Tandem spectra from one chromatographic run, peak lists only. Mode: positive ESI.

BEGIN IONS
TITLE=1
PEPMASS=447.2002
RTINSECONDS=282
99.045 11
107.084 9
124.880 8
133.063 100
134.065 27
147.063 11
275.151 10
277.872 9
279.126 20
280.077 10
280.124 11
293.069 9
297.134 58
298.130 10
298.149 26
329.162 10
329.205 11
357.221 10
364.081 11
375.125 9
387.171 11
407.051 9
409.454 10
411.187 13
412.004 9
423.016 9
429.198 23
431.188 9
END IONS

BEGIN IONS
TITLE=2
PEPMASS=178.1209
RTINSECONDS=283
119.050 63
123.043 100
150.017 84
155.972 49
161.062 56
END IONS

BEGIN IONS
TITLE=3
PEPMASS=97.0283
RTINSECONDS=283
87.003 100
END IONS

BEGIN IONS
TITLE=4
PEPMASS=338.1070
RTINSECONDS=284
123.116 78
151.097 42
184.125 74
189.981 31
211.073 40
227.142 57
233.088 67
256.919 56
279.156 67
279.917 100
289.138 57
300.159 58
303.135 51
312.109 35
319.652 75
332.209 87
END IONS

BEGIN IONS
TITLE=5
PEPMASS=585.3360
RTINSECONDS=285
115.037 23
123.118 28
141.004 26
202.099 22
211.049 20
216.123 69
218.040 18
234.103 23
242.134 20
260.099 22
312.190 17
321.214 18
327.926 27
331.213 18
371.214 37
372.218 19
410.331 21
413.030 18
429.760 22
448.871 18
451.743 19
509.281 19
524.999 19
525.258 24
528.110 23
531.523 34
541.039 20
585.331 100
END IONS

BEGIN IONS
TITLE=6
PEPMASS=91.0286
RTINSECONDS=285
79.020 52
88.025 100
88.104 14
88.117 14
89.088 26
END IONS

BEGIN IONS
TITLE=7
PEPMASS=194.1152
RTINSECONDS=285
108.964 35
114.073 28
133.069 29
139.037 64
139.073 33
141.070 34
141.964 25
151.956 57
169.992 34
175.039 47
176.090 41
176.967 26
187.965 43
190.942 48
194.118 100
END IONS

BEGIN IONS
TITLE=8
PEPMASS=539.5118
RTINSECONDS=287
109.061 28
229.932 34
236.130 33
238.946 28
253.103 27
261.856 30
297.924 27
341.237 27
390.987 27
392.852 28
395.477 43
403.399 28
410.174 27
417.104 30
420.069 31
427.052 27
433.928 29
453.537 30
453.943 28
458.695 32
489.487 27
498.495 100
499.004 46
507.498 64
507.999 36
509.990 69
514.792 37
518.996 43
END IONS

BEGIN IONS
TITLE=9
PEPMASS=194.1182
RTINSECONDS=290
82.068 83
82.932 18
83.074 72
84.079 90
97.986 22
105.982 26
110.093 24
111.118 24
122.053 28
129.071 38
135.042 23
137.029 37
138.122 100
140.059 25
149.132 20
153.980 17
157.026 28
161.083 29
171.978 14
172.965 10
175.089 9
176.090 27
177.047 6
191.098 45
END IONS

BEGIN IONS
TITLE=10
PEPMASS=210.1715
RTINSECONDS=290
100.099 95
100.124 84
101.101 63
105.034 73
111.116 80
133.104 47
138.120 72
139.016 59
163.016 72
165.132 53
167.951 70
175.084 25
179.084 100
192.094 35
207.049 71
END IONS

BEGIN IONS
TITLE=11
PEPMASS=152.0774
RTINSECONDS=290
97.994 29
109.045 40
111.044 45
116.001 38
117.043 54
120.054 53
124.053 10
129.062 100
133.026 37
133.055 57
138.019 38
138.066 42
138.946 26
140.827 7
141.068 42
142.011 28
142.059 45
148.070 36
150.075 90
150.146 10
150.194 12
152.075 42
END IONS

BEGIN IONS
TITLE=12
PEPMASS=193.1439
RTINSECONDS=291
81.069 15
82.066 13
82.970 17
83.073 100
84.077 18
85.082 14
96.079 16
100.074 10
110.095 19
111.097 15
115.060 15
121.064 15
129.942 5
135.051 13
135.074 14
137.061 19
138.123 32
156.036 14
159.987 16
167.076 15
169.995 14
182.046 13
191.035 13
END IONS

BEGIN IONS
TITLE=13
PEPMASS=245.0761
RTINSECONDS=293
90.976 52
124.090 100
138.934 5
152.999 25
153.965 36
155.064 31
159.013 56
160.984 34
161.997 40
185.011 37
187.001 13
188.008 59
189.973 20
203.038 28
204.923 34
205.013 53
208.013 43
211.176 39
221.021 56
223.998 38
240.013 34
END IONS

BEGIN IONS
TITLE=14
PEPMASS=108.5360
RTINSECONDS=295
86.010 83
87.005 79
97.031 100
97.932 50
98.013 76
99.136 31
100.855 17
106.037 77
END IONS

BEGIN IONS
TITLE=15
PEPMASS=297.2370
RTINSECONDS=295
95.093 88
125.093 69
140.066 51
147.126 67
178.964 67
179.009 67
204.036 100
215.114 99
218.046 81
219.039 56
219.216 46
223.014 92
232.924 57
239.090 75
246.040 65
250.925 54
254.072 51
255.264 67
257.151 74
258.243 65
258.303 72
275.258 65
276.105 68
276.961 49
281.235 51
282.139 49
286.944 76
293.944 60
END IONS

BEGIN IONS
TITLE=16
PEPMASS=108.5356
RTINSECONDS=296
78.079 100
87.009 27
96.008 38
97.025 64
97.991 65
98.021 79
END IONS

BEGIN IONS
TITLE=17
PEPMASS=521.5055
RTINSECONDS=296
146.093 43
223.905 25
238.961 22
247.930 25
258.952 34
288.225 24
314.205 43
317.190 11
320.904 21
321.973 27
324.217 30
324.941 25
331.738 41
337.118 29
389.870 29
445.725 25
449.081 45
451.489 31
453.485 34
457.150 35
475.874 22
483.182 24
498.481 100
498.995 35
499.512 29
507.493 35
509.527 52
509.981 32
END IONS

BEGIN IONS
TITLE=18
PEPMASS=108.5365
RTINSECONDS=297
87.005 31
88.386 5
89.506 27
97.516 20
97.530 26
98.013 25
98.253 6
98.399 10
98.512 100
98.529 21
105.518 22
106.033 8
END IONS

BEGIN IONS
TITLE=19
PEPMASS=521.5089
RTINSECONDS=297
125.098 29
186.922 34
201.889 39
229.922 27
260.966 44
279.189 40
283.149 36
312.187 38
328.971 27
332.209 27
381.062 42
385.238 45
395.473 31
399.154 37
401.146 29
443.174 33
451.951 28
459.023 31
460.937 35
462.005 31
465.129 37
470.099 28
477.072 35
489.210 26
498.493 31
507.474 100
510.023 70
515.775 34
END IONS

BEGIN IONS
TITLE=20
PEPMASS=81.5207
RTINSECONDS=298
79.017 100
END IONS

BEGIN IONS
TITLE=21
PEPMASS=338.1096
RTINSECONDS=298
97.987 52
117.071 54
123.118 64
151.090 46
152.098 66
158.032 38
177.166 71
197.019 65
202.950 67
215.132 37
223.035 69
234.127 52
251.052 54
252.121 48
265.063 51
279.086 36
281.079 42
286.026 56
297.091 44
297.784 43
299.177 54
313.069 55
315.105 50
319.293 45
329.140 68
329.183 47
331.195 48
338.107 100
END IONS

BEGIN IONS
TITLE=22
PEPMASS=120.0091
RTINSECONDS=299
98.021 52
101.952 21
102.087 31
120.009 100
END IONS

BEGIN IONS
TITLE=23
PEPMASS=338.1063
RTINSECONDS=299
176.967 59
185.160 86
189.059 70
194.976 61
199.841 48
223.026 89
233.088 37
253.926 55
256.826 46
259.065 38
263.134 42
274.729 20
275.095 13
279.116 51
280.819 39
291.108 48
291.146 100
305.969 45
317.902 89
336.083 51
336.186 56
338.105 97
END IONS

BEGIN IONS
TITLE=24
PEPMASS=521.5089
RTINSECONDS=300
89.056 50
102.091 44
116.073 55
183.971 50
197.149 53
205.005 45
213.052 38
233.070 44
260.137 43
295.199 42
303.089 56
315.977 61
321.937 43
350.855 45
395.481 55
405.749 62
413.425 40
423.068 64
427.265 48
436.174 42
447.111 61
458.217 38
462.692 39
463.222 40
469.499 42
498.501 100
507.971 52
509.998 70
END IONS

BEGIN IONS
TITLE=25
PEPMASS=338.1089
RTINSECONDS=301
140.990 51
156.964 70
185.111 70
189.061 66
194.981 49
242.087 90
243.071 90
243.140 78
262.921 100
290.166 68
293.089 49
297.094 52
303.013 93
304.975 73
318.874 54
332.237 52
336.330 46
END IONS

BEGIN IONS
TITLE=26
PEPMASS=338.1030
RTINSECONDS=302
83.048 62
190.006 58
203.182 59
215.083 82
216.128 49
218.037 49
243.038 54
249.187 60
271.100 100
274.924 78
275.151 41
276.164 62
281.075 33
283.018 95
297.098 81
317.017 53
318.963 54
321.097 28
335.893 9
338.103 76
END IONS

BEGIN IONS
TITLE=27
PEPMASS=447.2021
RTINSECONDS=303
97.885 31
104.111 28
104.992 20
111.042 20
133.065 100
133.108 15
140.064 23
182.089 23
183.091 21
191.065 22
223.992 20
239.053 27
246.818 20
260.074 22
263.899 17
279.117 26
283.035 19
285.102 20
297.135 24
304.088 27
306.916 18
312.225 24
327.156 23
349.204 15
427.258 25
429.166 17
429.208 15
430.198 19
END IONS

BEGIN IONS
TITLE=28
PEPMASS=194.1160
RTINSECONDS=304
99.987 31
133.970 21
136.074 16
137.978 14
147.044 19
151.944 25
153.970 12
161.004 25
172.955 10
175.034 17
194.117 100
END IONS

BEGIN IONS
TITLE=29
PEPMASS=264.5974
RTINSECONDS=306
77.881 38
105.077 35
112.990 17
123.083 27
131.055 35
131.902 18
133.064 100
134.065 17
151.112 43
159.000 21
161.984 18
171.062 20
203.023 21
205.116 25
207.106 33
218.892 35
221.041 38
222.027 22
225.040 29
233.046 22
237.007 27
239.025 22
241.945 27
244.093 70
244.176 36
251.061 20
253.092 48
261.026 32
END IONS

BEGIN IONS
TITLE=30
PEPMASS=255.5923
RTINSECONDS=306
97.991 19
98.980 15
105.065 12
133.063 100
134.061 18
134.989 19
140.068 20
143.000 16
147.034 23
152.980 18
157.031 14
158.993 17
173.004 22
180.935 16
195.073 13
209.078 21
214.034 20
219.072 15
221.000 22
221.035 15
228.062 20
234.054 20
237.197 14
239.041 22
244.081 27
247.052 15
251.050 16
253.086 23
END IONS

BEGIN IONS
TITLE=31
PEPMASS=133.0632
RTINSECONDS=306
86.095 62
89.000 56
89.013 54
105.069 48
113.966 57
121.038 52
133.067 100
END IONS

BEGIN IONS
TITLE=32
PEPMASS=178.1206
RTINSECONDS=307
117.950 21
119.046 32
133.991 30
145.031 26
158.957 21
160.976 37
178.124 100
END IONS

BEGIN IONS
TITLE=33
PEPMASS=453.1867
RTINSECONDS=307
154.090 12
168.038 13
203.029 15
203.105 12
207.034 12
210.212 13
218.031 12
221.044 12
240.040 15
253.147 11
253.954 14
280.119 12
297.091 10
331.057 16
331.140 11
332.959 11
339.132 10
339.216 12
353.010 13
353.100 11
356.094 14
358.010 12
360.244 11
373.010 14
378.211 12
383.121 18
427.257 11
453.183 100
END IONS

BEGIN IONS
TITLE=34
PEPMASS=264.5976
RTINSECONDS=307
98.972 49
106.074 47
119.093 44
133.062 100
151.063 45
177.949 62
191.967 55
201.014 25
202.033 36
207.143 56
244.086 42
244.841 18
244.956 29
245.046 13
245.106 13
245.847 12
251.061 38
260.035 28
262.132 44
END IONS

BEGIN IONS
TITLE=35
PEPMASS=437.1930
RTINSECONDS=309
84.957 23
104.918 18
133.072 25
146.055 16
184.160 21
188.914 18
263.092 27
266.018 21
272.992 20
300.706 8
304.854 27
317.183 10
331.213 37
351.101 10
364.953 22
372.243 27
373.252 23
373.694 14
390.149 19
394.141 23
395.160 19
397.134 20
398.244 23
398.978 22
434.773 17
435.092 22
435.229 15
437.192 100
END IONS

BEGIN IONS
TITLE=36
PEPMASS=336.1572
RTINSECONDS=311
90.063 17
97.987 15
124.107 12
125.118 16
136.050 44
136.074 11
137.057 12
138.052 15
140.137 11
151.100 12
153.088 13
162.063 15
175.055 12
181.018 13
202.101 17
225.141 15
227.097 12
242.132 16
252.774 14
260.038 10
285.133 20
287.143 14
310.272 11
313.667 20
315.059 11
318.165 10
319.322 11
336.159 100
END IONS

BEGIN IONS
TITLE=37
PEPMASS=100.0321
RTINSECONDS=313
79.011 52
87.001 48
88.024 86
88.073 10
95.029 9
97.028 100
97.051 61
98.021 49
END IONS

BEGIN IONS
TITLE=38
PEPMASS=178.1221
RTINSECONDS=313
119.050 56
145.026 50
151.073 61
157.006 32
162.012 48
162.998 46
178.124 100
END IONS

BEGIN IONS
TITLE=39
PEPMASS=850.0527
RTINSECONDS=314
134.064 41
225.933 36
237.045 38
277.005 38
282.110 34
369.934 50
386.800 36
432.447 66
451.507 38
459.057 47
466.949 63
471.112 35
523.948 39
570.661 36
611.307 35
624.933 58
627.968 34
666.254 35
666.372 50
699.950 37
708.570 58
714.052 38
727.062 34
741.649 45
807.981 100
808.994 56
809.393 38
850.046 44
END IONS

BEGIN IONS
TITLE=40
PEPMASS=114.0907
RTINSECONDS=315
113.931 5
113.954 13
113.969 17
114.058 13
114.092 100
END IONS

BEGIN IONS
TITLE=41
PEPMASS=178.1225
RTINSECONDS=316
115.977 55
120.052 74
150.058 75
159.043 83
159.068 36
159.974 86
165.060 86
166.058 100
175.092 72
END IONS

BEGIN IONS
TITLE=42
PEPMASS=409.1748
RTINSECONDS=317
85.062 42
211.142 34
257.037 30
283.932 27
299.054 30
315.055 37
339.206 19
341.226 19
349.219 28
350.773 36
352.887 17
357.830 25
358.436 26
361.060 26
368.887 35
388.001 11
389.274 23
390.813 18
398.959 10
407.180 14
409.170 100
END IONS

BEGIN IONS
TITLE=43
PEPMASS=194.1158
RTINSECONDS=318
92.905 26
97.989 28
98.984 27
135.044 22
136.069 23
137.071 9
143.987 30
153.935 20
153.973 37
153.994 14
167.061 15
169.943 24
177.015 16
194.115 100
END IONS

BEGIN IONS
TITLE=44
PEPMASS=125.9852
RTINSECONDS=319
84.959 86
102.993 100
END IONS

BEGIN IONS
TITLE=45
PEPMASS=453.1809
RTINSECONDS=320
140.064 17
162.912 11
176.019 15
207.100 19
269.016 17
271.169 16
275.142 11
278.870 13
295.070 15
306.923 10
313.194 21
315.063 13
319.951 10
322.977 12
341.083 10
343.234 12
346.102 17
356.970 17
374.110 14
384.115 14
388.213 13
395.212 12
400.072 11
405.117 20
413.268 12
450.675 24
450.916 25
453.181 100
END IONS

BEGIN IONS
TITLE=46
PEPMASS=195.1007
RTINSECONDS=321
95.047 86
96.049 39
98.102 42
133.086 46
135.047 44
137.073 49
137.096 37
149.056 54
154.081 40
158.077 32
159.010 46
167.070 93
168.071 44
174.060 42
180.064 37
192.119 36
195.099 100
END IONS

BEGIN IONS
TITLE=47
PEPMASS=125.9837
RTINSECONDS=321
84.960 100
85.005 9
97.984 49
102.025 82
112.031 60
END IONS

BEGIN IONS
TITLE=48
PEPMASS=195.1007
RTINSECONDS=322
95.046 40
97.990 45
123.083 77
135.923 28
136.072 71
149.071 37
152.933 29
167.072 100
168.067 38
177.105 16
END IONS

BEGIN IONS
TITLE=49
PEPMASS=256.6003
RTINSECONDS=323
107.077 24
110.984 27
133.065 27
135.077 36
150.065 26
160.007 35
162.070 44
163.051 33
165.040 42
171.000 35
171.135 33
178.058 39
194.962 36
207.008 27
210.063 28
210.983 27
214.087 33
229.075 29
234.051 32
235.087 27
236.089 84
238.178 16
238.233 36
244.089 39
245.086 51
246.087 37
253.078 28
254.095 100
END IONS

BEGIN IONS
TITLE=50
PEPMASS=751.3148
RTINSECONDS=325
242.904 30
263.025 39
293.079 42
309.194 28
315.998 32
337.094 26
342.961 41
407.180 28
437.001 32
437.189 100
438.193 79
438.221 37
439.203 28
452.022 26
460.864 37
479.141 39
529.774 42
536.277 40
556.489 35
577.940 37
624.231 45
638.050 26
654.244 33
669.562 45
675.960 36
688.849 28
690.112 39
710.465 47
END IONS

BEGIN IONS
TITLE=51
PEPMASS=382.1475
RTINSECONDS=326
97.989 25
123.122 25
124.035 28
167.043 30
213.037 47
213.073 39
224.066 36
248.942 30
263.860 35
280.119 38
284.096 32
292.211 30
299.955 25
312.200 25
313.195 35
331.215 28
332.216 24
336.137 38
337.133 21
339.202 22
340.059 31
341.200 27
357.183 32
359.106 25
359.260 21
373.171 26
380.333 27
382.145 100
END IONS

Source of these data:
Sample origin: Homo sapiens
Instrument: maXis
Preparation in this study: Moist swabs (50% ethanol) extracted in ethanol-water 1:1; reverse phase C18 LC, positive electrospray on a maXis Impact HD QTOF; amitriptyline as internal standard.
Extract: ethanol-water (1:1)
Method: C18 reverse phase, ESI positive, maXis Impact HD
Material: skin swab, pinky finger
Title: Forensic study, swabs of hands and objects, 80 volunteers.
